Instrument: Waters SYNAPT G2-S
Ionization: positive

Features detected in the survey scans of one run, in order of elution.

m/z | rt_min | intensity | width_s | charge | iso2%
433.227 | 13.03 | 2.5e2 | 5 | - | -
449.255 | 13.03 | 2.1e2 | 2 | - | -
493.270 | 13.03 | 3.3e2 | 5 | - | -
449.245 | 13.04 | 3.2e2 | 4 | - | -
634.301 | 13.05 | 3.2e2 | 1 | - | -
268.174 | 13.05 | 2.6e2 | 1 | - | -
490.255 | 13.05 | 2.2e2 | 1 | - | -
325.153 | 13.05 | 2.7e2 | 2 | - | -
433.230 | 13.05 | 2.2e2 | 2 | - | -
189.054 | 13.05 | 2.1e2 | 5 | - | -
514.280 | 13.05 | 2.1e2 | 2 | 1 | -
59.060 | 13.05 | 2.2e2 | 2 | - | -
258.111 | 13.05 | 4.0e2 | 2 | - | -
170.127 | 13.05 | 2.9e2 | 1 | - | -
205.158 | 13.05 | 2.8e2 | 3 | - | -
635.313 | 13.05 | 2.2e2 | 1 | - | -
342.712 | 13.06 | 2.4e2 | 1 | - | -
444.240 | 13.06 | 3.3e2 | 2 | - | -
147.008 | 13.07 | 3.3e2 | 1 | - | -
478.253 | 13.07 | 2.7e2 | 3 | 1 | -
245.061 | 13.07 | 2.2e2 | 3 | - | -
652.320 | 13.07 | 2.9e2 | 2 | - | -
419.229 | 13.07 | 2.7e2 | 2 | - | -
449.246 | 13.08 | 3.6e2 | 2 | - | -
325.150 | 13.08 | 3.2e2 | 2 | - | -
296.087 | 13.08 | 2.8e2 | 2 | - | -
268.176 | 13.08 | 2.9e2 | 1 | - | -
216.065 | 13.09 | 2.6e2 | 4 | - | -
244.636 | 13.09 | 2.4e2 | 1 | - | -
170.128 | 13.09 | 3.0e2 | 1 | - | -
331.705 | 13.09 | 2.6e2 | 2 | - | -
576.326 | 13.10 | 3.9e2 | 3 | - | -
175.622 | 13.10 | 2.8e2 | 3 | - | -
461.222 | 13.10 | 2.7e2 | 3 | - | -
147.007 | 13.10 | 2.4e2 | 3 | - | -
229.048 | 13.11 | 2.1e2 | 2 | - | -
432.204 | 13.13 | 2.1e2 | 2 | - | -
652.320 | 13.13 | 2.2e2 | 2 | - | -
360.191 | 13.13 | 2.2e2 | 4 | - | -
449.251 | 13.13 | 2.1e2 | 3 | - | -
298.103 | 13.13 | 3.6e2 | 2 | - | -
577.324 | 13.14 | 2.3e2 | 2 | - | -
256.097 | 13.14 | 2.7e2 | 2 | - | -
331.707 | 13.14 | 3.3e2 | 4 | 2 | -
301.667 | 13.15 | 2.3e2 | 1 | - | -
111.090 | 13.15 | 3.4e2 | 1 | - | -
205.158 | 13.15 | 2.0e2 | 4 | - | -
361.172 | 13.15 | 4.1e2 | 3 | 1 | -
433.229 | 13.15 | 2.8e2 | 5 | - | -
238.638 | 13.15 | 2.4e2 | 3 | - | -
448.270 | 13.15 | 2.3e2 | 2 | - | -
171.148 | 13.15 | 2.8e2 | 2 | - | -
432.245 | 13.16 | 2.8e2 | 6 | - | -
258.108 | 13.17 | 2.9e2 | 2 | - | -
389.174 | 13.17 | 2.1e2 | 4 | - | -
635.307 | 13.17 | 3.3e2 | 1 | - | -
449.243 | 13.17 | 3.5e2 | 6 | - | -
478.256 | 13.18 | 3.4e2 | 5 | - | -
274.677 | 13.18 | 2.3e2 | 5 | - | -
59.060 | 13.18 | 2.3e2 | 3 | - | -
433.227 | 13.19 | 2.5e2 | 2 | 1 | -
571.304 | 13.19 | 4.0e2 | 2 | - | -
515.284 | 13.19 | 2.4e2 | 1 | - | -
449.251 | 13.20 | 3.0e2 | 1 | - | -
464.238 | 13.20 | 2.9e2 | 9 | - | -
490.252 | 13.20 | 2.2e2 | 3 | - | -
419.223 | 13.20 | 2.3e2 | 1 | - | -
238.637 | 13.21 | 2.9e2 | 2 | - | -
514.304 | 13.21 | 2.3e2 | 4 | - | -
493.269 | 13.21 | 3.9e2 | 2 | - | -
331.710 | 13.21 | 4.0e2 | 6 | - | -
445.247 | 13.21 | 2.7e2 | 2 | - | -
298.102 | 13.24 | 3.5e2 | 3 | - | -
478.258 | 13.25 | 2.4e2 | 2 | - | -
464.243 | 13.25 | 3.2e2 | 1 | 1 | -
553.251 | 13.25 | 2.3e2 | 1 | 1 | -
503.270 | 13.25 | 4.4e2 | 2 | - | -
292.134 | 13.25 | 2.3e2 | 1 | - | -
268.677 | 13.26 | 2.2e2 | 2 | - | -
309.204 | 13.26 | 2.2e2 | 2 | - | -
514.293 | 13.27 | 2.4e2 | 3 | 1 | -
256.096 | 13.27 | 2.1e2 | 5 | - | -
360.186 | 13.27 | 3.3e2 | 1 | - | -
98.973 | 13.27 | 2.8e2 | 1 | - | -
444.251 | 13.28 | 3.3e2 | 1 | - | -
98.974 | 13.28 | 2.6e2 | 5 | - | -
214.049 | 13.29 | 2.8e2 | 2 | - | -
175.623 | 13.30 | 2.8e2 | 1 | - | -
361.174 | 13.30 | 2.8e2 | 2 | - | -
559.310 | 13.30 | 2.2e2 | 3 | - | -
274.676 | 13.30 | 2.8e2 | 1 | - | -
652.314 | 13.30 | 2.5e2 | 3 | - | -
572.307 | 13.30 | 2.2e2 | 2 | - | -
478.256 | 13.31 | 3.9e2 | 2 | - | -
653.402 | 13.31 | 2.8e2 | 2 | - | -
490.257 | 13.31 | 2.7e2 | 4 | - | -
389.175 | 13.31 | 2.3e2 | 2 | - | -
245.140 | 13.31 | 2.4e2 | 11 | - | -
493.264 | 13.31 | 2.5e2 | 3 | - | -
216.066 | 13.32 | 3.2e2 | 3 | - | -
503.277 | 13.32 | 3.0e2 | 2 | - | -
433.231 | 13.32 | 2.5e2 | 2 | - | -
464.243 | 13.33 | 3.3e2 | 2 | - | -
324.199 | 13.33 | 2.9e2 | 4 | - | -
445.242 | 13.33 | 2.3e2 | 2 | - | -
513.296 | 13.34 | 3.3e2 | 2 | - | -
652.405 | 13.34 | 2.9e2 | 3 | - | -
445.247 | 13.34 | 2.4e2 | 1 | - | -
444.248 | 13.35 | 3.4e2 | 2 | - | -
513.301 | 13.35 | 4.2e2 | 2 | - | -
461.223 | 13.35 | 3.1e2 | 2 | - | -
433.226 | 13.36 | 3.1e2 | 2 | - | -
342.716 | 13.36 | 2.6e2 | 1 | 2 | -
635.301 | 13.36 | 2.7e2 | 1 | - | -
478.260 | 13.36 | 2.4e2 | 3 | - | -
360.189 | 13.36 | 2.1e2 | 1 | - | -
387.187 | 13.37 | 3.5e2 | 4 | - | -
464.242 | 13.37 | 3.1e2 | 1 | - | -
298.102 | 13.38 | 2.9e2 | 2 | - | -
571.310 | 13.38 | 2.3e2 | 1 | - | -
529.295 | 13.38 | 2.1e2 | 2 | - | -
449.254 | 13.38 | 2.6e2 | 2 | - | -
553.252 | 13.38 | 2.4e2 | 5 | - | -
499.283 | 13.38 | 2.4e2 | 1 | - | -
558.314 | 13.38 | 2.8e2 | 1 | - | -
433.231 | 13.39 | 3.3e2 | 4 | - | -
268.175 | 13.39 | 2.9e2 | 2 | - | -
387.189 | 13.39 | 3.2e2 | 2 | - | -
499.290 | 13.39 | 2.2e2 | 2 | - | -
308.702 | 13.40 | 3.6e2 | 1 | - | -
559.311 | 13.40 | 2.4e2 | 2 | - | -
229.045 | 13.41 | 2.2e2 | 2 | - | -
389.177 | 13.41 | 2.4e2 | 1 | - | -
410.259 | 13.41 | 2.3e2 | 2 | - | -
365.145 | 13.41 | 2.2e2 | 2 | - | -
514.280 | 13.41 | 3.0e2 | 3 | - | -
433.236 | 13.41 | 2.8e2 | 1 | - | -
513.306 | 13.41 | 2.8e2 | 1 | - | -
478.255 | 13.42 | 3.8e2 | 3 | - | -
205.158 | 13.42 | 3.3e2 | 3 | - | -
221.028 | 13.42 | 2.3e2 | 5 | - | -
298.104 | 13.42 | 2.2e2 | 5 | - | -
635.307 | 13.43 | 3.2e2 | 3 | - | -
387.188 | 13.47 | 4.1e2 | 12 | - | -
448.264 | 13.47 | 2.4e2 | 4 | - | -
571.304 | 13.48 | 3.6e2 | 2 | - | -
268.173 | 13.48 | 2.5e2 | 1 | - | -
308.700 | 13.48 | 2.2e2 | 1 | - | -
221.025 | 13.48 | 2.9e2 | 4 | - | -
170.126 | 13.48 | 2.7e2 | 4 | - | -
268.177 | 13.49 | 3.0e2 | 1 | - | -
238.638 | 13.49 | 2.8e2 | 2 | - | -
461.222 | 13.49 | 2.6e2 | 2 | - | -
274.676 | 13.49 | 3.3e2 | 1 | - | -
419.224 | 13.49 | 2.8e2 | 2 | - | -
324.202 | 13.49 | 2.4e2 | 2 | - | -
331.709 | 13.50 | 4.0e2 | 3 | - | -
559.311 | 13.50 | 3.0e2 | 1 | - | -
365.143 | 13.50 | 2.9e2 | 4 | - | -
503.266 | 13.50 | 3.8e2 | 2 | - | -
652.317 | 13.51 | 2.7e2 | 6 | - | -
493.269 | 13.51 | 3.6e2 | 6 | - | -
478.256 | 13.52 | 2.8e2 | 2 | - | -
635.312 | 13.52 | 2.5e2 | 2 | - | -
268.174 | 13.53 | 3.2e2 | 2 | - | -
205.158 | 13.53 | 3.1e2 | 2 | - | -
553.248 | 13.53 | 2.7e2 | 1 | - | -
514.305 | 13.54 | 3.0e2 | 1 | - | -
301.674 | 13.54 | 2.4e2 | 2 | - | -
244.640 | 13.54 | 3.7e2 | 2 | - | -
433.234 | 13.55 | 3.0e2 | 1 | - | -
499.283 | 13.55 | 2.2e2 | 1 | - | -
636.305 | 13.55 | 2.1e2 | 1 | - | -
514.296 | 13.55 | 2.2e2 | 1 | - | -
274.676 | 13.56 | 2.4e2 | 3 | - | -
572.310 | 13.56 | 2.7e2 | 1 | - | -
308.704 | 13.58 | 4.2e2 | 4 | - | -
175.623 | 13.58 | 3.4e2 | 8 | - | -
274.172 | 13.58 | 4.4e2 | 1 | - | -
98.974 | 13.58 | 2.6e2 | 2 | - | -
245.065 | 13.58 | 2.5e2 | 2 | - | -
449.244 | 13.59 | 4.1e2 | 1 | - | -
652.318 | 13.59 | 3.0e2 | 3 | - | -
268.176 | 13.60 | 3.3e2 | 2 | - | -
433.233 | 13.60 | 2.9e2 | 2 | - | -
244.638 | 13.60 | 4.2e2 | 2 | - | -
325.153 | 13.60 | 4.0e2 | 5 | - | -
514.290 | 13.60 | 3.6e2 | 1 | - | -
274.676 | 13.60 | 2.7e2 | 2 | - | -
493.263 | 13.60 | 2.3e2 | 1 | - | -
478.257 | 13.60 | 3.1e2 | 1 | - | -
553.248 | 13.60 | 2.3e2 | 3 | - | -
559.310 | 13.61 | 2.9e2 | 8 | - | -
98.974 | 13.62 | 2.9e2 | 2 | - | -
478.257 | 13.62 | 2.6e2 | 2 | - | -
445.230 | 13.62 | 2.3e2 | 3 | - | -
171.146 | 13.62 | 2.3e2 | 6 | - | -
309.205 | 13.63 | 2.7e2 | 3 | - | -
577.326 | 13.63 | 2.4e2 | 4 | - | -
279.165 | 13.63 | 2.2e2 | 2 | - | -
